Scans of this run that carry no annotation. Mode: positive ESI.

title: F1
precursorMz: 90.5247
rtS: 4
mz_values: [55.054, 56.965, 73.065, 85.519]
intensity_values: [11, 100, 11, 5]

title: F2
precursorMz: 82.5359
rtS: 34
mz_values: [58.997, 71.029, 78.032, 79.005, 80.035, 81.033]
intensity_values: [4, 38, 7, 4, 100, 23]

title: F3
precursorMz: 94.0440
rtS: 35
mz_values: [58.998, 62.024, 69.027, 71.029, 72.028, 77.008, 80.034, 81.033, 82.014, 83.038, 89.040]
intensity_values: [15, 7, 4, 74, 10, 9, 100, 17, 8, 4, 8]

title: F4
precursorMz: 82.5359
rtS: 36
mz_values: [58.998, 71.029, 72.028, 78.033, 80.035, 81.033]
intensity_values: [14, 36, 5, 5, 100, 20]

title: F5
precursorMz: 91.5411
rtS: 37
mz_values: [58.998, 62.024, 71.029, 72.028, 77.008, 80.034, 81.034, 82.014, 89.040]
intensity_values: [6, 4, 54, 4, 4, 100, 9, 7, 11]

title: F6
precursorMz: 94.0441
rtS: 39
mz_values: [58.998, 71.029, 72.028, 77.008, 78.009, 80.034, 81.033, 82.014, 83.038, 87.042, 89.039, 90.038, 92.043, 94.045]
intensity_values: [28, 31, 5, 34, 5, 100, 26, 6, 7, 4, 46, 7, 7, 6]

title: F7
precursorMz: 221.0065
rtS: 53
mz_values: [82.013, 97.008, 100.024, 106.992, 118.035, 120.031, 125.003, 130.981, 161.971, 165.055, 179.982, 184.969, 197.992, 198.992]
intensity_values: [31, 35, 19, 20, 57, 17, 34, 17, 19, 18, 31, 27, 100, 20]

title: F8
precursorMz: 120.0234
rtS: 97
mz_values: [56.965, 78.997, 88.023, 97.008, 97.028, 102.013, 115.017, 120.023]
intensity_values: [4, 6, 10, 100, 10, 10, 3, 30]

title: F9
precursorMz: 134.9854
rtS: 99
mz_values: [56.965, 71.029, 72.028, 80.035, 81.034, 89.040, 90.039, 92.044, 94.045, 97.007, 103.051, 110.997, 116.966, 118.036]
intensity_values: [100, 18, 5, 100, 14, 41, 7, 14, 18, 7, 6, 4, 6, 5]

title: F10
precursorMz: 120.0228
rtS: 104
mz_values: [56.965, 78.997, 88.023, 97.008, 97.028, 102.013, 118.086, 120.024]
intensity_values: [6, 6, 9, 100, 11, 11, 3, 33]

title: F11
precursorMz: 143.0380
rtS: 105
mz_values: [56.965, 61.007, 70.013, 79.018, 88.023, 97.029, 99.003, 102.013, 120.024]
intensity_values: [67, 4, 9, 27, 100, 42, 4, 4, 8]

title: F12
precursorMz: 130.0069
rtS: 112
mz_values: [56.965, 77.998, 87.004, 88.024, 95.012, 96.010, 97.029, 103.017, 105.015, 106.034, 113.964, 122.020, 122.964, 126.969]
intensity_values: [48, 7, 65, 54, 6, 100, 61, 5, 29, 5, 43, 5, 10, 12]

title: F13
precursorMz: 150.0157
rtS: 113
mz_values: [56.965, 78.997, 80.993, 87.004, 88.014, 96.010, 97.008, 99.003, 104.009, 113.963, 120.023, 122.019, 125.003, 150.014]
intensity_values: [13, 16, 13, 14, 18, 21, 100, 31, 17, 11, 13, 60, 10, 20]

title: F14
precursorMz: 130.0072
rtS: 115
mz_values: [56.965, 72.937, 77.999, 86.007, 87.004, 88.023, 95.012, 96.010, 97.029, 105.015, 106.034, 113.964, 122.964, 126.969]
intensity_values: [52, 6, 5, 6, 67, 32, 6, 100, 65, 23, 5, 37, 6, 9]

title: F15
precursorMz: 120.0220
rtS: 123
mz_values: [56.965, 78.997, 88.023, 97.008, 97.028, 102.013, 118.085, 120.023]
intensity_values: [5, 4, 6, 100, 10, 8, 3, 28]

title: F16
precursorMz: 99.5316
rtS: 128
mz_values: [53.038, 55.056, 56.965, 60.044, 61.040, 80.993, 97.008]
intensity_values: [6, 5, 8, 42, 7, 4, 100]

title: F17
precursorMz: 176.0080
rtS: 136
mz_values: [63.002, 72.987, 78.997, 88.981, 97.008, 106.992, 116.976, 125.003, 130.008, 134.987, 148.019, 152.998]
intensity_values: [5, 4, 26, 4, 100, 84, 41, 50, 5, 4, 8, 4]

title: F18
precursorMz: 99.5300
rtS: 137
mz_values: [56.965, 60.044, 62.928, 80.974, 97.008]
intensity_values: [11, 23, 6, 9, 100]

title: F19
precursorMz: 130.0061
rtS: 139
mz_values: [56.965, 72.938, 77.998, 84.045, 87.004, 88.023, 96.009, 97.029, 105.014, 106.033, 111.967, 113.964, 122.018, 126.968]
intensity_values: [58, 7, 13, 3, 65, 39, 100, 60, 16, 4, 4, 43, 5, 6]

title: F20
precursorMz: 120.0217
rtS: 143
mz_values: [56.965, 78.997, 88.023, 97.008, 97.028, 102.013, 120.023]
intensity_values: [10, 7, 12, 100, 12, 9, 30]

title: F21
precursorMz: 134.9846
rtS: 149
mz_values: [56.965, 71.029, 72.028, 74.975, 80.035, 81.034, 83.038, 89.040, 90.039, 94.045, 97.008, 110.997, 116.967]
intensity_values: [100, 10, 5, 8, 74, 8, 10, 27, 3, 11, 8, 5, 13]

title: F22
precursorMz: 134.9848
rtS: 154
mz_values: [56.965, 71.029, 74.976, 80.035, 81.033, 89.040, 90.038, 92.043, 92.986, 94.045, 97.007, 97.992, 116.966, 118.035]
intensity_values: [100, 12, 5, 96, 12, 34, 4, 9, 4, 14, 9, 4, 10, 5]

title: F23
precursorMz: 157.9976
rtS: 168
mz_values: [56.965, 58.065, 84.960, 97.007, 102.970, 106.992, 113.036, 116.966, 120.981, 125.003, 130.982, 131.974, 134.012, 138.991]
intensity_values: [100, 36, 88, 22, 17, 10, 11, 14, 15, 19, 18, 11, 10, 77]

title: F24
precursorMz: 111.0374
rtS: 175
mz_values: [56.965, 74.975, 88.023, 96.009, 97.029, 108.958]
intensity_values: [100, 9, 6, 11, 11, 3]

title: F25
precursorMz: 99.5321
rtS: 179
mz_values: [56.965, 58.064, 60.044, 62.929, 97.008]
intensity_values: [11, 3, 15, 6, 100]

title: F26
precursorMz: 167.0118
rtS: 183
mz_values: [80.945, 84.960, 97.008, 99.003, 104.009, 110.008, 116.966, 122.020, 132.003, 138.991, 139.982, 144.961, 146.030, 150.014]
intensity_values: [33, 99, 28, 36, 25, 24, 78, 71, 51, 80, 43, 33, 51, 100]

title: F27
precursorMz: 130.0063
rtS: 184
mz_values: [56.965, 77.999, 79.018, 87.004, 88.023, 95.012, 96.010, 97.029, 105.015, 106.015, 108.958, 113.964, 122.018, 126.969]
intensity_values: [50, 9, 6, 65, 59, 6, 100, 61, 23, 6, 10, 45, 4, 9]

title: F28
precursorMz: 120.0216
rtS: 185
mz_values: [56.964, 58.066, 60.986, 78.997, 88.023, 97.008, 97.028, 102.013, 115.019, 120.024]
intensity_values: [7, 3, 3, 6, 8, 100, 10, 13, 4, 34]

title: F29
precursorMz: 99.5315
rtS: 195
mz_values: [56.965, 60.044, 69.033, 88.023, 97.008]
intensity_values: [22, 16, 4, 4, 100]

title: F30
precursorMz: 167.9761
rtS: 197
mz_values: [80.945, 84.959, 88.014, 97.008, 99.004, 116.966, 122.019, 128.019, 132.004, 138.991, 139.982, 144.961, 146.030, 150.014]
intensity_values: [30, 71, 26, 64, 35, 79, 69, 27, 36, 68, 49, 40, 59, 100]

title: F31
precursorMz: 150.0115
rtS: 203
mz_values: [56.965, 78.997, 80.993, 87.004, 88.014, 96.009, 97.008, 99.003, 104.008, 113.964, 117.014, 120.024, 122.020, 150.014]
intensity_values: [14, 20, 13, 13, 18, 17, 100, 32, 17, 12, 9, 12, 53, 23]

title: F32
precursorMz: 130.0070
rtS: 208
mz_values: [56.965, 57.070, 72.937, 87.004, 88.023, 90.948, 95.011, 96.009, 97.028, 105.015, 111.040, 113.964, 122.964, 126.968]
intensity_values: [71, 3, 4, 52, 41, 4, 8, 100, 56, 25, 3, 47, 5, 12]

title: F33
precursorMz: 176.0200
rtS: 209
mz_values: [63.002, 72.986, 78.997, 88.981, 97.008, 106.992, 116.976, 125.003, 130.008, 134.987, 148.019, 152.997]
intensity_values: [4, 4, 27, 3, 100, 78, 37, 46, 5, 3, 7, 4]

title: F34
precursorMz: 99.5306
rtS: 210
mz_values: [56.964, 59.048, 60.044, 64.927, 78.997, 80.974, 97.008]
intensity_values: [10, 4, 31, 3, 9, 5, 100]

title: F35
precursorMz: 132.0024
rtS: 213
mz_values: [56.965, 72.937, 80.034, 87.004, 88.023, 90.948, 96.009, 97.029, 105.015, 106.033, 108.958, 113.964, 122.964, 126.969]
intensity_values: [100, 11, 5, 38, 36, 5, 86, 62, 22, 4, 22, 24, 4, 15]

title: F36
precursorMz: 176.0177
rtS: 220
mz_values: [63.002, 72.986, 78.997, 88.981, 97.008, 106.992, 116.976, 125.003, 130.008, 134.987, 148.019, 152.998]
intensity_values: [6, 4, 25, 3, 100, 73, 33, 44, 5, 3, 7, 5]

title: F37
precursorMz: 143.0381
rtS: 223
mz_values: [56.965, 61.007, 70.013, 79.018, 88.023, 97.029, 99.003, 102.013, 120.023]
intensity_values: [66, 3, 9, 30, 100, 44, 5, 4, 6]

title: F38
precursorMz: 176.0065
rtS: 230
mz_values: [63.002, 72.986, 78.997, 88.981, 97.008, 106.992, 116.976, 125.003, 130.008, 134.987, 148.019, 152.997]
intensity_values: [5, 4, 25, 4, 100, 81, 40, 46, 5, 3, 8, 4]

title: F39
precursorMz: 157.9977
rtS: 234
mz_values: [56.965, 58.065, 84.959, 97.008, 102.970, 106.992, 113.036, 116.966, 120.980, 122.042, 125.003, 126.969, 130.982, 138.991]
intensity_values: [100, 19, 76, 30, 14, 17, 8, 10, 12, 11, 27, 8, 18, 74]

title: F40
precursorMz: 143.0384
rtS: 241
mz_values: [56.965, 70.012, 79.018, 88.023, 97.029, 99.003, 102.013, 120.024]
intensity_values: [61, 8, 30, 100, 38, 3, 4, 8]

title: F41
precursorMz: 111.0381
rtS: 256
mz_values: [56.965, 74.976, 79.054, 96.009]
intensity_values: [100, 7, 3, 18]

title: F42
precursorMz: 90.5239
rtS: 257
mz_values: [56.965, 73.065]
intensity_values: [100, 19]

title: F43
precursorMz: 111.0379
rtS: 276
mz_values: [56.965, 67.053, 72.936, 87.004, 88.023, 96.010, 97.029, 105.015, 111.039]
intensity_values: [100, 3, 5, 13, 19, 17, 16, 6, 3]

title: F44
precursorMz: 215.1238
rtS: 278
mz_values: [84.959, 97.008, 106.992, 116.976, 125.003, 138.991, 143.012, 148.018, 150.014, 158.003, 162.007, 166.029, 176.013, 215.125]
intensity_values: [52, 32, 92, 48, 100, 25, 9, 21, 16, 60, 12, 15, 81, 20]

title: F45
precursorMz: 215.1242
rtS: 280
mz_values: [84.960, 97.008, 106.992, 116.976, 125.002, 130.008, 138.991, 148.018, 150.014, 158.003, 162.007, 166.029, 176.013, 215.125]
intensity_values: [52, 27, 93, 50, 100, 8, 32, 22, 13, 72, 12, 17, 77, 22]

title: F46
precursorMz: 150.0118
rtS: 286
mz_values: [78.997, 80.993, 87.004, 88.014, 96.010, 97.008, 99.003, 104.009, 105.015, 110.020, 113.964, 122.019, 131.974, 150.014]
intensity_values: [16, 14, 45, 19, 51, 100, 37, 17, 13, 12, 31, 48, 15, 19]

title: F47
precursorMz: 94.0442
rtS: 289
mz_values: [53.039, 56.965, 77.038, 80.035, 89.040]
intensity_values: [34, 100, 5, 34, 24]

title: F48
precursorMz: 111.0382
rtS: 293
mz_values: [56.965, 68.992, 71.029, 74.975, 87.004, 92.986, 96.009, 97.029, 108.959]
intensity_values: [100, 4, 5, 5, 19, 4, 28, 16, 4]

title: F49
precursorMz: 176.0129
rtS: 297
mz_values: [63.002, 72.986, 78.997, 88.981, 97.008, 106.992, 116.976, 125.003, 130.008, 134.987, 148.018, 152.997, 176.013]
intensity_values: [5, 5, 26, 3, 100, 81, 39, 45, 6, 4, 7, 4, 3]

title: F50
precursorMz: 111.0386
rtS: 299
mz_values: [56.965, 67.055, 74.975, 87.005, 88.023, 92.986, 96.009, 97.028, 105.015, 108.958]
intensity_values: [100, 4, 8, 26, 8, 7, 29, 21, 10, 5]

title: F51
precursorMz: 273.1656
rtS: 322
mz_values: [105.034, 193.007, 211.019, 212.964, 216.942, 224.928, 226.047, 226.966, 228.962, 229.029, 234.952, 252.962, 271.153, 273.168]
intensity_values: [7, 6, 12, 4, 6, 4, 4, 6, 8, 30, 29, 15, 8, 100]

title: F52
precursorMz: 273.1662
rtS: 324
mz_values: [105.034, 193.007, 198.931, 208.955, 211.018, 212.964, 216.941, 226.966, 229.029, 230.994, 234.952, 252.962, 271.151, 273.167]
intensity_values: [7, 3, 3, 2, 9, 3, 5, 5, 25, 2, 20, 10, 8, 100]

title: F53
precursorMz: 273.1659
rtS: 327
mz_values: [105.033, 193.007, 198.931, 208.955, 211.018, 212.963, 216.941, 226.045, 226.966, 229.029, 234.952, 252.962, 271.151, 273.167]
intensity_values: [6, 5, 2, 3, 9, 2, 4, 3, 4, 23, 17, 9, 9, 100]

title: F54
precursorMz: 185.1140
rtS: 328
mz_values: [84.960, 97.969, 102.970, 108.959, 120.981, 125.986, 131.974, 134.059, 138.991, 143.997, 154.076, 157.002, 162.007, 174.985]
intensity_values: [100, 8, 11, 5, 15, 11, 9, 6, 83, 8, 13, 11, 20, 6]

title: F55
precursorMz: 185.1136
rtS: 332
mz_values: [84.960, 97.969, 102.970, 108.959, 120.981, 125.986, 126.969, 131.975, 138.991, 143.997, 154.076, 157.003, 162.008, 174.985]
intensity_values: [100, 10, 9, 5, 13, 9, 4, 7, 84, 9, 8, 10, 16, 6]

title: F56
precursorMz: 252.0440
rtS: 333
mz_values: [59.049, 84.960, 97.008, 105.034, 138.992, 149.019, 162.008, 185.039, 193.008, 201.035, 211.018, 212.965, 229.029, 230.033]
intensity_values: [9, 16, 11, 20, 12, 8, 13, 10, 21, 12, 38, 13, 100, 10]

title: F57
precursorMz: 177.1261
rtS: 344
mz_values: [56.965, 59.049, 63.002, 72.986, 78.997, 88.981, 97.008, 106.992, 116.976, 125.003, 130.008, 134.987, 148.019, 152.998]
intensity_values: [4, 4, 5, 3, 26, 3, 100, 75, 35, 44, 5, 3, 7, 4]

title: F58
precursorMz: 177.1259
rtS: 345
mz_values: [56.965, 59.049, 63.002, 72.986, 78.997, 97.008, 106.992, 116.976, 125.003, 130.008, 134.987, 148.019, 152.997]
intensity_values: [4, 6, 5, 3, 26, 100, 74, 35, 43, 5, 4, 8, 4]

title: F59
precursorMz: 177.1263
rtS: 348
mz_values: [56.965, 59.049, 63.002, 72.987, 78.997, 88.981, 97.008, 106.992, 116.976, 125.003, 130.008, 148.019, 152.997, 162.104]
intensity_values: [5, 8, 5, 3, 25, 3, 100, 75, 33, 45, 4, 7, 4, 4]

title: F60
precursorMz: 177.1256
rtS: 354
mz_values: [56.965, 59.049, 63.002, 72.986, 78.997, 88.981, 97.008, 106.992, 116.976, 125.003, 130.008, 148.019, 152.998]
intensity_values: [5, 10, 4, 3, 25, 4, 100, 74, 33, 45, 5, 7, 4]

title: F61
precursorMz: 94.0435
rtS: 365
mz_values: [53.039, 56.965, 71.029, 80.034, 83.032, 90.038]
intensity_values: [100, 74, 14, 31, 9, 10]

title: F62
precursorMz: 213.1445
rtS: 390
mz_values: [84.960, 88.953, 102.971, 120.981, 122.019, 125.986, 132.004, 138.991, 143.997, 150.014, 158.077, 162.007, 167.083, 167.951]
intensity_values: [100, 9, 14, 16, 19, 16, 38, 72, 10, 74, 14, 31, 15, 8]

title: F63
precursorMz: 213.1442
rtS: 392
mz_values: [84.960, 88.014, 88.952, 102.970, 120.981, 122.019, 125.986, 132.003, 138.992, 143.997, 150.014, 158.078, 162.007, 167.083]
intensity_values: [100, 9, 8, 9, 16, 21, 13, 30, 68, 9, 72, 15, 27, 17]

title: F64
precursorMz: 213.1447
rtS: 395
mz_values: [84.960, 88.014, 102.970, 120.980, 122.019, 125.986, 132.003, 138.991, 143.997, 150.014, 158.077, 162.007, 167.083, 167.951]
intensity_values: [100, 10, 11, 21, 20, 18, 32, 67, 10, 79, 15, 27, 22, 8]

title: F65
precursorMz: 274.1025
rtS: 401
mz_values: [166.995, 168.990, 182.990, 198.930, 208.955, 210.951, 211.017, 212.964, 216.941, 226.966, 228.961, 229.029, 234.952, 252.962]
intensity_values: [44, 11, 21, 16, 13, 16, 14, 12, 21, 15, 23, 36, 100, 51]

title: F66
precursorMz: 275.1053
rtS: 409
mz_values: [190.945, 198.931, 208.955, 210.951, 211.018, 212.963, 213.923, 216.940, 226.965, 229.029, 234.951, 235.950, 252.961, 273.166]
intensity_values: [10, 12, 11, 11, 11, 11, 13, 27, 19, 30, 100, 11, 70, 35]

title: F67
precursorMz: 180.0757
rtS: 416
mz_values: [56.965, 59.049, 74.975, 97.007, 97.991, 99.003, 116.002, 122.019, 126.968, 130.981, 134.012, 148.961, 150.014, 152.022]
intensity_values: [100, 5, 4, 3, 18, 4, 7, 8, 3, 5, 19, 4, 4, 3]

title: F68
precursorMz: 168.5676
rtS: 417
mz_values: [78.997, 84.959, 86.018, 88.981, 97.008, 111.995, 120.023, 125.002, 127.123, 128.950, 130.008, 138.991, 146.961, 148.018]
intensity_values: [28, 23, 13, 19, 100, 10, 26, 11, 8, 8, 41, 20, 11, 68]

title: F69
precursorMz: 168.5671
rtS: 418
mz_values: [78.997, 84.959, 86.018, 88.981, 97.008, 120.023, 120.999, 125.002, 127.122, 128.950, 130.008, 138.991, 146.962, 148.018]
intensity_values: [29, 24, 11, 17, 100, 27, 7, 8, 9, 9, 39, 15, 10, 66]

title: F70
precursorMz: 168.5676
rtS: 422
mz_values: [78.997, 84.959, 86.018, 88.981, 97.008, 111.995, 120.024, 125.003, 127.123, 128.951, 130.008, 138.992, 146.962, 148.018]
intensity_values: [22, 18, 10, 16, 100, 10, 25, 10, 6, 8, 38, 19, 9, 56]

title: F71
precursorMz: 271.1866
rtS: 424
mz_values: [130.007, 180.019, 208.956, 226.965, 230.993, 240.232, 241.236, 251.106, 254.248, 271.188]
intensity_values: [2, 2, 2, 3, 2, 46, 6, 2, 5, 100]

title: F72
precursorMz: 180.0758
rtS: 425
mz_values: [56.965, 59.049, 74.975, 97.992, 116.002, 116.971, 122.020, 134.013, 148.962]
intensity_values: [100, 3, 6, 17, 8, 3, 4, 19, 4]

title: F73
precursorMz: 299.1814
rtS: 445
mz_values: [148.056, 157.061, 169.052, 177.049, 178.057, 186.055, 215.086, 226.966, 233.096, 240.232, 251.107, 254.961, 258.120, 299.183]
intensity_values: [10, 55, 7, 8, 38, 24, 9, 8, 22, 43, 100, 9, 10, 38]

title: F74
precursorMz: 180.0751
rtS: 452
mz_values: [56.965, 97.991, 116.002, 116.972, 126.044, 134.012, 134.060, 139.017, 139.073, 140.951, 148.961, 150.014, 152.023, 171.978]
intensity_values: [100, 36, 15, 6, 4, 28, 4, 5, 4, 5, 8, 6, 5, 5]

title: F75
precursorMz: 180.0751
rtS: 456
mz_values: [56.965, 59.049, 97.991, 98.985, 116.002, 116.972, 122.019, 126.044, 134.012, 140.951, 148.962, 150.015, 152.022, 157.061]
intensity_values: [100, 5, 46, 5, 14, 6, 6, 5, 32, 9, 7, 8, 5, 9]

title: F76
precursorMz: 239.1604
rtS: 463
mz_values: [59.049, 81.070, 91.054, 139.050, 148.056, 149.023, 150.015, 157.061, 158.969, 176.069, 176.981, 194.991, 199.997, 203.125]
intensity_values: [4, 4, 6, 8, 15, 10, 4, 100, 4, 4, 10, 12, 18, 7]

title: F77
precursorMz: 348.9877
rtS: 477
mz_values: [98.984, 100.987, 111.117, 116.994, 139.015, 166.994, 174.992, 176.989, 182.990]
intensity_values: [100, 3, 5, 18, 4, 7, 5, 11, 4]

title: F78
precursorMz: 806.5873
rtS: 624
mz_values: [100.112, 184.073, 406.325, 425.211, 502.355, 504.367, 520.363, 522.377, 701.503, 804.574, 806.594]
intensity_values: [1, 1, 1, 1, 1, 1, 1, 1, 1, 2, 100]

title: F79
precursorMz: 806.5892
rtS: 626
mz_values: [184.072, 406.328, 502.349, 504.371, 520.362, 522.375, 701.503, 804.579, 806.594]
intensity_values: [1, 2, 1, 1, 1, 1, 1, 1, 100]

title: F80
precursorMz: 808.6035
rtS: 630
mz_values: [406.329, 504.370, 522.381, 806.595, 808.610]
intensity_values: [1, 2, 1, 20, 100]

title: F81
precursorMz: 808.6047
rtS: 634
mz_values: [164.008, 184.074, 406.330, 504.366, 522.379, 703.532, 806.597, 808.610]
intensity_values: [1, 1, 1, 2, 2, 1, 6, 100]

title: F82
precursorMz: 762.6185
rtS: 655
mz_values: [311.258, 393.298, 621.490, 760.610, 762.624]
intensity_values: [3, 11, 4, 100, 65]

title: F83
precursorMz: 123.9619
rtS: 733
mz_values: [64.927, 81.069, 93.057, 106.066, 107.071, 122.096]
intensity_values: [7, 14, 6, 6, 7, 100]

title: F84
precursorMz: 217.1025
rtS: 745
mz_values: [215.125, 217.105]
intensity_values: [94, 100]

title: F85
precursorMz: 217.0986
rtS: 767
mz_values: [215.125]
intensity_values: [100]

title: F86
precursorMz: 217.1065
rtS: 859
mz_values: [215.125, 217.105]
intensity_values: [92, 100]

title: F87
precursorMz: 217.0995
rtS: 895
mz_values: [215.125]
intensity_values: [100]

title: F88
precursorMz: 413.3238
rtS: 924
mz_values: [45.033, 59.049, 74.096, 89.059, 116.106, 121.064, 158.154, 189.015, 231.081, 247.206, 410.377, 411.301, 411.344, 413.323]
intensity_values: [1, 1, 1, 2, 1, 1, 1, 1, 1, 1, 1, 1, 1, 100]

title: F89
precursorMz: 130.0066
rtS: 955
mz_values: [68.993, 72.937, 77.999, 86.007, 87.004, 90.947, 96.010, 97.009, 99.013, 105.015, 108.959, 111.968, 113.964, 122.964]
intensity_values: [7, 14, 20, 6, 100, 16, 66, 12, 5, 9, 6, 7, 88, 14]

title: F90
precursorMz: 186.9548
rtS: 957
mz_values: [84.960, 97.008, 102.970, 120.981, 121.966, 125.003, 125.986, 130.008, 138.033, 138.991, 148.019, 157.001, 162.007, 166.029]
intensity_values: [100, 14, 12, 21, 12, 7, 8, 18, 10, 80, 33, 12, 21, 59]

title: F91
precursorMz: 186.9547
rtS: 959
mz_values: [84.959, 97.007, 102.970, 120.981, 121.966, 125.986, 130.008, 138.034, 138.991, 148.019, 157.001, 162.007, 165.983, 166.029]
intensity_values: [100, 9, 10, 14, 12, 9, 12, 7, 80, 24, 9, 16, 8, 47]

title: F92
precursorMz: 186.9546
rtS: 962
mz_values: [84.960, 102.971, 120.981, 121.966, 125.003, 125.986, 130.008, 138.034, 138.991, 143.997, 148.018, 157.001, 162.008, 166.029]
intensity_values: [100, 13, 15, 10, 8, 10, 10, 8, 84, 7, 28, 9, 20, 46]

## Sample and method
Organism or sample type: Taonia atomaria
Acquired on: LCMS-qTOF
Preparation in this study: Algal surface extracted for 5 s in methanol; analysed by LC-qTOF mass spectrometry.
This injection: extract: methanol, 5 s surface dip; material: algal surface extract
Study: Taonia atomaria EMPREINTES project
Repository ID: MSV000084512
